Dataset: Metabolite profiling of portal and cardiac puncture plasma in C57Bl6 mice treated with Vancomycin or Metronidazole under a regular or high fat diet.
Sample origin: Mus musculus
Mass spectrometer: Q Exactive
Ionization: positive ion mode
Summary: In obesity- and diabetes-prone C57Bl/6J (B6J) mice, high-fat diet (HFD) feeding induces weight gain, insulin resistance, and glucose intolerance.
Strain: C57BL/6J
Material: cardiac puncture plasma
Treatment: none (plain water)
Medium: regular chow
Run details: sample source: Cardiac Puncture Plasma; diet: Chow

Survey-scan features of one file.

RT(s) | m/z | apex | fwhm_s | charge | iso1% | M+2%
281 | 126.021 | 1.6e6 | 1 | - | - | -
281 | 97.028 | 2.7e5 | 10 | - | - | -
281 | 482.291 | 2.1e5 | 2 | - | - | -
281 | 496.269 | 1.2e6 | 4 | 1 | 31 | -
281 | 465.283 | 2.3e5 | 2 | - | - | -
281 | 240.150 | 2.1e5 | 5 | - | - | -
281 | 337.270 | 1.9e5 | 2 | - | - | -
281 | 184.026 | 3.8e5 | 2 | - | - | -
281 | 154.016 | 3.7e5 | 2 | - | - | -
281 | 500.300 | 3.6e5 | 2 | - | - | -
281 | 198.042 | 4.0e5 | 2 | - | - | -
281 | 385.270 | 2.9e5 | 3 | - | - | -
282 | 126.021 | 2.9e6 | 2 | - | - | -
282 | 498.285 | 2.0e6 | 3 | 1 | 28 | -
282 | 516.296 | 1.3e6 | 3 | 1 | 32 | -
282 | 464.279 | 8.0e5 | 2 | - | - | -
282 | 282.277 | 4.3e5 | 1 | - | - | -
282 | 536.261 | 3.7e5 | 2 | - | - | -
282 | 168.031 | 2.9e6 | 2 | - | - | -
282 | 514.280 | 2.7e6 | 3 | 1 | 26 | -
282 | 531.306 | 2.6e6 | 3 | 1 | 30 | -
282 | 226.036 | 9.0e5 | 2 | - | - | -
282 | 462.264 | 5.8e5 | 2 | - | - | -
282 | 538.277 | 4.4e5 | 2 | - | - | -
282 | 342.136 | 9.8e5 | 1 | - | - | -
282 | 162.075 | 9.5e5 | 1 | - | - | -
283 | 259.073 | 9.6e5 | 3 | - | - | -
284 | 639.955 | 8.4e5 | 2 | - | - | -
284 | 157.040 | 1.9e6 | 2 | - | - | -
284 | 218.047 | 9.2e5 | 2 | - | - | -
284 | 157.026 | 2.0e6 | 2 | - | - | -
284 | 159.987 | 1.0e6 | 4 | - | - | -
284 | 168.064 | 9.3e5 | 5 | - | - | -
284 | 83.015 | 4.9e5 | 4 | - | - | -
284 | 151.095 | 4.2e5 | 1 | - | - | -
285 | 139.053 | 1.0e6 | 3 | - | - | -
285 | 160.047 | 3.7e5 | 3 | - | - | -
285 | 697.203 | 1.2e6 | 2 | - | - | -
285 | 157.041 | 2.3e6 | 5 | - | - | -
285 | 284.204 | 9.7e5 | 2 | - | - | -
285 | 198.184 | 3.7e5 | 3 | - | - | -
285 | 204.047 | 9.7e5 | 2 | - | - | -
286 | 130.060 | 4.8e5 | 2 | - | - | -
287 | 256.173 | 1.1e6 | 3 | - | - | -
287 | 639.949 | 6.5e5 | 3 | - | - | -
287 | 159.038 | 1.7e6 | 3 | - | - | -
287 | 240.179 | 4.6e5 | 2 | - | - | -
288 | 480.274 | 1.2e6 | 2 | - | - | -
288 | 158.041 | 5.6e5 | 4 | - | - | -
288 | 161.026 | 5.5e5 | 2 | - | - | -
288 | 151.060 | 5.4e5 | 8 | - | - | -
288 | 516.295 | 1.1e6 | 3 | - | - | -
288 | 239.147 | 2.7e6 | 12 | - | - | -
288 | 639.968 | 9.4e5 | 2 | - | - | -
288 | 159.989 | 9.0e5 | 3 | - | - | -
288 | 533.322 | 4.8e5 | 2 | - | - | -
289 | 160.048 | 4.0e5 | 3 | - | - | -
289 | 101.003 | 1.6e6 | 9 | - | - | -
290 | 616.171 | 8.6e5 | 2 | - | - | -
290 | 159.930 | 2.8e5 | 2 | - | - | -
290 | 157.028 | 1.6e6 | 4 | - | - | -
290 | 162.075 | 1.2e6 | 3 | - | - | -
290 | 391.099 | 1.0e6 | 3 | - | - | -
290 | 168.064 | 8.1e5 | 1 | - | - | -
290 | 204.048 | 1.0e6 | 1 | - | - | -
290 | 159.038 | 1.0e6 | 2 | - | - | -
290 | 408.283 | 7.5e5 | 1 | - | - | -
292 | 492.213 | 3.0e5 | 3 | - | - | -
293 | 158.041 | 4.0e5 | 3 | - | - | -
293 | 83.015 | 6.6e5 | 5 | - | - | -
293 | 383.113 | 5.0e5 | 6 | - | - | -
294 | 168.064 | 2.6e5 | 4 | - | - | -
294 | 273.082 | 5.8e5 | 3 | - | - | -
294 | 386.143 | 5.0e5 | 3 | - | - | -
295 | 387.065 | 1.1e6 | 2 | - | - | -
295 | 410.047 | 2.8e5 | 1 | - | - | -
295 | 408.302 | 2.4e5 | 5 | - | - | -
295 | 205.055 | 2.3e5 | 3 | - | - | -
295 | 79.030 | 1.2e6 | 3 | - | - | -
296 | 163.059 | 1.9e6 | 10 | - | - | -
296 | 138.042 | 1.5e6 | 7 | - | - | -
296 | 151.096 | 5.9e5 | 1 | - | - | -
296 | 109.028 | 4.3e5 | 3 | - | - | -
296 | 200.100 | 4.0e5 | 6 | - | - | -
297 | 480.274 | 2.9e6 | 3 | 1 | 34 | -
297 | 639.958 | 3.3e5 | 2 | - | - | -
297 | 498.285 | 2.7e6 | 3 | 1 | 32 | -
297 | 81.025 | 2.2e6 | 4 | - | - | -
297 | 462.264 | 2.2e6 | 3 | 1 | 29 | -
297 | 271.090 | 1.3e6 | 6 | - | - | -
297 | 538.278 | 1.2e6 | 4 | 1 | 43 | -
297 | 97.028 | 1.2e6 | 7 | - | - | -
298 | 181.089 | 6.9e5 | 6 | - | - | -
298 | 291.067 | 3.9e5 | 2 | - | - | -
298 | 366.099 | 6.5e5 | 6 | - | - | -
298 | 162.075 | 8.6e5 | 5 | - | - | -
298 | 259.102 | 3.8e5 | 5 | - | - | -
298 | 639.970 | 2.5e5 | 3 | - | - | -
299 | 85.028 | 2.1e6 | 9 | - | - | -
299 | 383.113 | 4.6e5 | 3 | - | - | -
299 | 492.213 | 3.9e5 | 3 | - | - | -
299 | 275.991 | 3.3e5 | 4 | - | - | -
299 | 272.094 | 2.7e5 | 4 | - | - | -
299 | 250.127 | 2.9e5 | 1 | - | - | -
299 | 177.065 | 2.6e5 | 3 | - | - | -
299 | 159.990 | 2.4e5 | 5 | - | - | -
299 | 154.049 | 2.3e6 | 5 | 1 | 12 | -
299 | 136.038 | 1.3e6 | 5 | - | - | -
299 | 244.077 | 1.1e6 | 4 | - | - | -
299 | 360.147 | 4.5e5 | 2 | - | - | -
299 | 378.082 | 2.7e5 | 3 | - | - | -
299 | 410.047 | 2.5e5 | 3 | - | - | -
300 | 127.038 | 1.6e6 | 7 | 1 | 8 | -
300 | 344.079 | 1.4e6 | 3 | - | - | -
300 | 651.529 | 8.7e5 | 3 | 1 | 52 | 25
300 | 140.999 | 4.7e5 | 15 | - | - | -
300 | 109.028 | 3.8e5 | 2 | - | - | -
300 | 219.025 | 3.4e5 | 6 | - | - | -
300 | 99.043 | 3.0e5 | 7 | - | - | -
300 | 204.085 | 2.6e5 | 1 | - | - | -
300 | 146.052 | 2.5e5 | 5 | - | - | -
300 | 290.073 | 2.0e5 | 3 | - | - | -
300 | 154.062 | 3.1e5 | 3 | - | - | -
300 | 580.913 | 2.3e5 | 3 | - | - | -
301 | 625.514 | 1.3e6 | 4 | 1 | 47 | -
301 | 144.065 | 2.7e5 | 2 | - | - | -
301 | 248.111 | 2.1e5 | 2 | - | - | -
302 | 147.075 | 2.4e5 | 2 | - | - | -
302 | 376.089 | 2.3e5 | 3 | - | - | -
302 | 244.152 | 9.0e5 | 9 | - | - | -
302 | 623.497 | 3.8e5 | 3 | 1 | 53 | -
302 | 613.514 | 2.9e5 | 3 | - | - | -
302 | 227.149 | 6.1e5 | 4 | - | - | -
302 | 137.026 | 3.1e5 | 3 | - | - | -
302 | 580.411 | 2.9e5 | 2 | - | - | -
303 | 551.392 | 4.5e5 | 5 | 2 | 58 | -
303 | 516.296 | 4.1e5 | 3 | - | - | -
303 | 534.326 | 3.0e5 | 3 | - | - | -
303 | 71.049 | 6.4e5 | 5 | - | - | -
303 | 480.275 | 6.3e5 | 3 | - | - | -
303 | 342.136 | 2.6e5 | 3 | - | - | -
303 | 391.281 | 2.5e5 | 70 | - | - | -
303 | 597.483 | 2.2e5 | 2 | - | - | -
303 | 609.431 | 1.9e5 | 2 | - | - | -
304 | 630.548 | 5.0e5 | 3 | 1 | 33 | -
304 | 522.873 | 2.1e5 | 2 | - | - | -
304 | 481.278 | 2.0e5 | 3 | - | - | -
304 | 181.052 | 2.5e6 | 6 | 1 | 6 | 6
304 | 117.054 | 1.2e6 | 6 | - | - | -
304 | 474.324 | 2.9e5 | 2 | - | - | -
304 | 147.075 | 2.4e5 | 3 | - | - | -
304 | 660.967 | 2.2e5 | 3 | - | - | -
304 | 552.394 | 2.0e5 | 1 | - | - | -
304 | 226.109 | 9.3e5 | 4 | - | - | -
305 | 601.515 | 1.2e6 | 3 | 1 | 40 | -
305 | 603.530 | 2.1e6 | 4 | 1 | 45 | 14
305 | 151.096 | 9.1e5 | 69 | - | - | -
305 | 81.025 | 7.9e5 | 2 | - | - | -
305 | 262.163 | 6.4e5 | 9 | - | - | -
305 | 522.371 | 3.2e5 | 7 | 1 | 27 | -
305 | 269.099 | 3.9e5 | 5 | - | - | -
306 | 602.926 | 3.6e5 | 8 | - | - | -
306 | 152.056 | 5.0e5 | 5 | - | - | -
306 | 466.172 | 2.8e5 | 3 | - | - | -
306 | 130.049 | 1.9e5 | 3 | - | - | -
306 | 136.061 | 9.4e5 | 5 | 1 | 4 | -
306 | 202.052 | 4.3e5 | 4 | - | - | -
306 | 493.350 | 2.8e5 | 6 | 2 | 46 | -
306 | 575.499 | 2.7e6 | 3 | 1 | 45 | -
306 | 631.444 | 4.6e5 | 6 | 2 | 80 | -
306 | 660.465 | 2.0e5 | 6 | - | - | -
307 | 577.514 | 3.9e5 | 3 | 1 | 37 | -
307 | 81.025 | 6.6e5 | 1 | - | - | -
307 | 172.096 | 6.0e5 | 9 | - | - | -
307 | 226.127 | 2.3e5 | 5 | - | - | -
307 | 240.150 | 2.0e5 | 15 | - | - | -
308 | 256.173 | 6.6e5 | 24 | - | - | -
308 | 190.106 | 5.4e5 | 8 | - | - | -
308 | 81.025 | 5.4e5 | 1 | - | - | -
308 | 416.282 | 2.8e5 | 5 | - | - | -
309 | 602.425 | 4.6e5 | 7 | - | - | -
309 | 79.019 | 1.9e6 | 2 | - | - | -
309 | 391.098 | 5.4e5 | 4 | 1 | 21 | -
309 | 81.025 | 4.9e5 | 2 | - | - | -
309 | 301.202 | 3.4e5 | 8 | - | - | -
309 | 74.096 | 1.9e6 | 8 | - | - | -
309 | 263.072 | 8.4e5 | 10 | - | - | -
310 | 83.060 | 9.1e5 | 23 | - | - | -
310 | 573.905 | 3.2e5 | 5 | 2 | 54 | -
310 | 307.024 | 3.1e5 | 6 | - | - | -
310 | 305.154 | 2.0e5 | 7 | - | - | -
310 | 711.498 | 2.2e5 | 7 | - | - | -
310 | 223.987 | 2.5e5 | 28 | - | - | -
310 | 358.240 | 2.4e5 | 5 | - | - | -
310 | 268.077 | 2.2e5 | 6 | - | - | -
310 | 573.404 | 4.6e5 | 8 | 1 | 37 | -
310 | 212.088 | 2.1e5 | 4 | - | - | -
311 | 239.147 | 1.4e6 | 26 | - | - | -
311 | 166.071 | 4.5e5 | 5 | - | - | -
311 | 219.025 | 3.3e5 | 5 | - | - | -
311 | 283.173 | 1.2e6 | 7 | 1 | 14 | -
311 | 320.094 | 4.7e5 | 5 | - | - | -
311 | 328.230 | 3.7e5 | 6 | 1 | 17 | -
311 | 300.199 | 2.7e6 | 7 | - | - | -
311 | 682.979 | 2.6e5 | 6 | 2 | 47 | -
312 | 298.112 | 1.4e6 | 6 | 1 | 11 | -
312 | 284.204 | 3.3e5 | 21 | - | - | -
312 | 85.039 | 2.3e5 | 23 | - | - | -
312 | 74.096 | 1.9e6 | 4 | - | - | -
313 | 130.158 | 9.9e5 | 11 | - | - | -
313 | 544.384 | 4.1e5 | 8 | 2 | 60 | -
313 | 682.477 | 3.3e5 | 7 | - | - | -
313 | 116.070 | 2.1e5 | 7 | - | - | -
313 | 653.959 | 3.3e5 | 7 | 2 | 48 | -
313 | 80.020 | 1.4e6 | 2 | - | - | -
313 | 280.148 | 1.1e6 | 6 | 1 | 10 | -
313 | 235.091 | 3.9e5 | 6 | - | - | -
313 | 79.019 | 1.3e6 | 3 | - | - | -
313 | 273.046 | 9.3e5 | 8 | - | - | -
313 | 103.049 | 4.0e5 | 8 | - | - | -
314 | 653.457 | 4.0e5 | 8 | 1 | 39 | -
314 | 162.075 | 2.9e6 | 1 | - | - | -
314 | 342.137 | 2.1e6 | 1 | - | - | -
314 | 364.118 | 8.5e5 | 1 | - | - | -
314 | 132.076 | 8.3e5 | 1 | - | - | -
314 | 180.086 | 7.2e5 | 1 | - | - | -
314 | 208.117 | 4.7e5 | 2 | - | - | -
314 | 147.075 | 2.7e5 | 1 | - | - | -
314 | 114.065 | 2.2e5 | 21 | - | - | -
314 | 230.062 | 2.1e5 | 2 | - | - | -
314 | 118.085 | 1.9e5 | 2 | - | - | -
314 | 202.067 | 1.9e5 | 1 | - | - | -
314 | 258.076 | 7.1e5 | 8 | - | - | -
315 | 624.437 | 4.6e5 | 8 | 2 | 67 | -
315 | 114.091 | 3.2e5 | 16 | - | - | -
315 | 515.363 | 2.4e5 | 8 | - | - | -
315 | 505.386 | 2.1e5 | 3 | 1 | 24 | -
315 | 238.092 | 4.0e5 | 6 | 1 | 11 | -
315 | 178.088 | 3.5e5 | 5 | - | - | -
316 | 733.511 | 2.2e5 | 5 | 2 | 61 | -
316 | 495.020 | 2.0e5 | 4 | - | - | -
316 | 260.073 | 8.8e5 | 12 | 1 | 10 | -
317 | 167.073 | 2.0e5 | 6 | - | - | -
317 | 81.025 | 3.0e5 | 2 | - | - | -
317 | 74.096 | 2.1e6 | 7 | - | - | -
317 | 130.060 | 4.6e5 | 19 | - | - | -
318 | 240.179 | 3.6e5 | 56 | - | - | -
318 | 257.111 | 3.5e5 | 5 | 1 | 16 | -
318 | 196.153 | 2.9e5 | 22 | - | - | -
318 | 158.026 | 1.1e6 | 77 | - | - | -
318 | 595.417 | 4.3e5 | 8 | 2 | 67 | -
319 | 442.201 | 3.1e5 | 7 | 1 | 25 | -
319 | 80.020 | 9.9e5 | 2 | - | - | -
319 | 240.158 | 6.7e5 | 8 | 1 | 15 | -
320 | 550.625 | 1.9e6 | 4 | 1 | 43 | -
320 | 277.087 | 1.0e6 | 7 | - | - | -
320 | 81.025 | 3.0e5 | 3 | - | - | -
320 | 296.043 | 2.3e5 | 16 | - | - | -
320 | 704.490 | 3.1e5 | 8 | 2 | 73 | -
321 | 140.999 | 4.1e5 | 57 | - | - | -
321 | 522.594 | 4.2e5 | 4 | 1 | 41 | 10
321 | 675.469 | 3.4e5 | 8 | 2 | 84 | -
321 | 566.396 | 3.0e5 | 8 | 2 | 85 | -
321 | 80.020 | 9.2e5 | 1 | - | - | -
321 | 233.061 | 7.8e5 | 8 | 1 | 9 | -
321 | 83.060 | 7.5e5 | 5 | - | - | -
322 | 74.096 | 2.1e6 | 2 | - | - | -
322 | 130.158 | 1.0e6 | 7 | - | - | -
322 | 80.020 | 8.4e5 | 2 | - | - | -
322 | 81.025 | 2.7e5 | 2 | - | - | -
322 | 173.077 | 2.7e5 | 17 | - | - | -
323 | 646.450 | 3.9e5 | 8 | - | - | -
323 | 130.049 | 2.5e5 | 8 | - | - | -
323 | 211.042 | 2.5e5 | 13 | - | - | -
323 | 537.376 | 1.9e5 | 9 | - | - | -
324 | 190.049 | 9.2e5 | 3 | 1 | 12 | -
324 | 509.696 | 2.1e5 | 5 | - | - | -
324 | 646.952 | 2.7e5 | 6 | 1 | 20 | -
324 | 265.153 | 2.2e5 | 5 | - | - | -
324 | 527.400 | 2.4e5 | 3 | 2 | 79 | -
324 | 267.135 | 2.5e5 | 7 | - | - | -
325 | 74.096 | 2.3e6 | 5 | - | - | -
325 | 220.062 | 7.2e5 | 7 | 1 | 10 | -
325 | 365.175 | 4.6e5 | 6 | 1 | 19 | -
326 | 173.127 | 3.7e5 | 5 | 1 | 7 | -
326 | 617.931 | 2.6e5 | 6 | - | - | -
326 | 203.034 | 5.5e5 | 4 | 1 | 8 | 3
326 | 226.109 | 3.1e5 | 5 | - | - | -
326 | 180.086 | 2.8e5 | 1 | - | - | -
326 | 222.078 | 2.6e5 | 9 | 1 | 8 | -
326 | 364.118 | 2.0e5 | 1 | - | - | -
326 | 147.075 | 2.0e5 | 1 | - | - | -
327 | 726.504 | 2.2e5 | 8 | 1 | 40 | -
327 | 183.112 | 4.6e5 | 5 | - | - | -
327 | 617.429 | 3.4e5 | 7 | - | - | -
327 | 260.051 | 2.1e5 | 6 | - | - | -
328 | 201.983 | 1.5e6 | 6 | - | - | -
328 | 709.144 | 5.9e5 | 4 | - | - | -
328 | 465.166 | 2.8e5 | 4 | 1 | 18 | -
328 | 206.070 | 2.1e5 | 6 | 1 | 23 | -
328 | 155.053 | 1.1e6 | 4 | - | - | -
328 | 708.141 | 1.2e6 | 4 | - | - | -
328 | 248.062 | 8.6e5 | 3 | 1 | 10 | -
329 | 181.052 | 8.1e5 | 6 | - | - | -
329 | 451.154 | 4.0e5 | 3 | 1 | 23 | -
329 | 697.483 | 2.9e5 | 7 | 2 | 81 | -
329 | 312.128 | 2.9e5 | 3 | - | - | -
329 | 81.025 | 2.2e5 | 11 | - | - | -
329 | 710.138 | 2.0e5 | 4 | 1 | 39 | -
329 | 125.070 | 7.9e5 | 2 | - | - | -
329 | 222.096 | 7.6e5 | 13 | 1 | 11 | -
329 | 141.003 | 4.8e5 | 7 | - | - | -
329 | 140.106 | 2.6e5 | 14 | - | - | -
329 | 588.409 | 2.2e5 | 8 | - | - | -
330 | 226.081 | 2.1e6 | 4 | 1 | 10 | -
330 | 774.535 | 1.6e6 | 3 | 1 | 51 | -
330 | 112.050 | 3.2e5 | 5 | - | - | -
330 | 168.122 | 2.2e5 | 43 | - | - | -
330 | 204.085 | 1.1e6 | 13 | 1 | 12 | -
330 | 772.520 | 2.9e5 | 3 | 1 | 55 | -
331 | 80.024 | 1.4e6 | 1 | - | - | -
331 | 668.965 | 2.1e5 | 7 | - | - | -
331 | 125.070 | 1.4e6 | 4 | 1 | 7 | -
331 | 762.535 | 3.5e5 | 3 | 1 | 46 | -
331 | 752.551 | 1.7e6 | 3 | 1 | 47 | -
331 | 83.060 | 6.9e5 | 43 | - | - | -
331 | 159.112 | 3.7e5 | 5 | 1 | 9 | -
332 | 216.084 | 7.3e5 | 77 | - | - | -
332 | 86.096 | 2.5e5 | 2 | - | - | -
332 | 83.168 | 2.2e5 | 3 | - | - | -
332 | 668.463 | 2.6e5 | 8 | - | - | -
332 | 524.371 | 2.0e5 | 7 | 3 | 86 | -
333 | 790.530 | 1.7e6 | 3 | 1 | 49 | -
333 | 792.546 | 2.8e6 | 3 | 1 | 50 | 17
333 | 344.225 | 2.4e6 | 6 | 1 | 15 | -
333 | 724.521 | 1.7e6 | 3 | 1 | 47 | -
333 | 549.413 | 2.4e5 | 4 | 2 | 63 | -
333 | 722.506 | 3.8e5 | 3 | 1 | 43 | -
333 | 428.246 | 3.4e5 | 10 | - | - | -
333 | 327.199 | 2.9e5 | 6 | - | - | -
333 | 387.355 | 2.2e5 | 3 | 1 | 27 | -
333 | 505.024 | 2.1e5 | 6 | - | - | -
333 | 788.515 | 2.0e5 | 3 | 1 | 49 | -
334 | 139.042 | 2.1e5 | 5 | - | - | -
334 | 360.336 | 1.1e6 | 4 | 1 | 24 | 31
334 | 267.153 | 5.0e5 | 7 | - | - | -
334 | 679.236 | 3.0e5 | 5 | 1 | 43 | 20
334 | 782.598 | 6.9e5 | 5 | 1 | 47 | -
334 | 388.391 | 4.2e5 | 4 | 1 | 30 | -
334 | 215.092 | 1.8e6 | 77 | - | - | -
334 | 186.075 | 3.1e5 | 13 | - | - | -
334 | 762.499 | 2.4e5 | 4 | 1 | 49 | -
335 | 84.945 | 3.4e5 | 3 | - | - | -
335 | 84.943 | 2.2e5 | 3 | - | - | -
335 | 754.567 | 1.0e6 | 4 | 1 | 50 | -
335 | 780.580 | 7.8e5 | 6 | 1 | 48 | -
336 | 750.536 | 2.8e6 | 4 | 1 | 49 | -
336 | 559.388 | 2.1e5 | 6 | - | - | -
336 | 728.552 | 7.4e5 | 5 | 1 | 46 | -
336 | 639.442 | 2.4e5 | 8 | - | - | -
336 | 740.516 | 2.6e6 | 3 | 1 | 47 | -
336 | 726.537 | 9.2e5 | 3 | 1 | 47 | -
336 | 474.203 | 6.1e5 | 4 | 1 | 27 | -
336 | 342.370 | 2.3e5 | 3 | 1 | 27 | -
336 | 719.496 | 2.2e5 | 7 | - | - | -
337 | 738.500 | 5.7e5 | 3 | 1 | 50 | -
337 | 771.563 | 2.0e5 | 4 | - | - | -
338 | 164.073 | 2.0e5 | 4 | - | - | -
338 | 745.492 | 1.0e6 | 3 | 1 | 42 | 10
338 | 700.521 | 9.6e5 | 3 | 1 | 45 | -
338 | 307.163 | 5.8e5 | 3 | 1 | 19 | -
338 | 756.580 | 2.7e5 | 6 | 1 | 46 | -
338 | 74.096 | 2.0e6 | 9 | - | - | -
338 | 276.068 | 1.2e6 | 4 | 1 | 12 | -
338 | 742.531 | 2.1e6 | 3 | 1 | 46 | -
338 | 758.597 | 6.3e5 | 3 | 1 | 51 | -
339 | 173.091 | 1.3e6 | 5 | 1 | 9 | -
339 | 366.289 | 5.7e5 | 4 | 1 | 29 | -
339 | 185.127 | 1.4e6 | 4 | 1 | 10 | -
339 | 155.081 | 3.2e5 | 6 | 1 | 7 | -
339 | 690.475 | 2.3e5 | 6 | 2 | 82 | -
339 | 348.323 | 2.2e5 | 6 | 1 | 36 | -
339 | 368.286 | 1.9e5 | 4 | - | - | -
340 | 581.329 | 4.5e5 | 4 | 1 | 36 | 8
340 | 730.568 | 1.6e6 | 3 | 1 | 50 | -
340 | 80.020 | 4.6e5 | 23 | - | - | -
340 | 760.611 | 2.2e5 | 4 | 1 | 53 | -
340 | 539.046 | 2.0e5 | 8 | 1 | 19 | -
340 | 516.298 | 1.9e5 | 7 | - | - | -
340 | 226.142 | 1.1e6 | 7 | - | - | -
340 | 428.186 | 5.9e5 | 5 | 1 | 18 | -
341 | 677.241 | 9.5e5 | 7 | 1 | 34 | -
341 | 714.500 | 2.9e5 | 3 | 1 | 49 | -
341 | 571.926 | 2.2e5 | 3 | - | - | -
341 | 702.536 | 5.5e5 | 3 | 1 | 42 | -
341 | 270.313 | 5.0e5 | 3 | - | - | -
342 | 704.552 | 2.9e5 | 3 | 1 | 48 | 15
342 | 571.425 | 2.9e5 | 4 | 1 | 31 | -
342 | 519.699 | 2.4e5 | 6 | 1 | 18 | -
343 | 130.158 | 1.1e6 | 20 | - | - | -
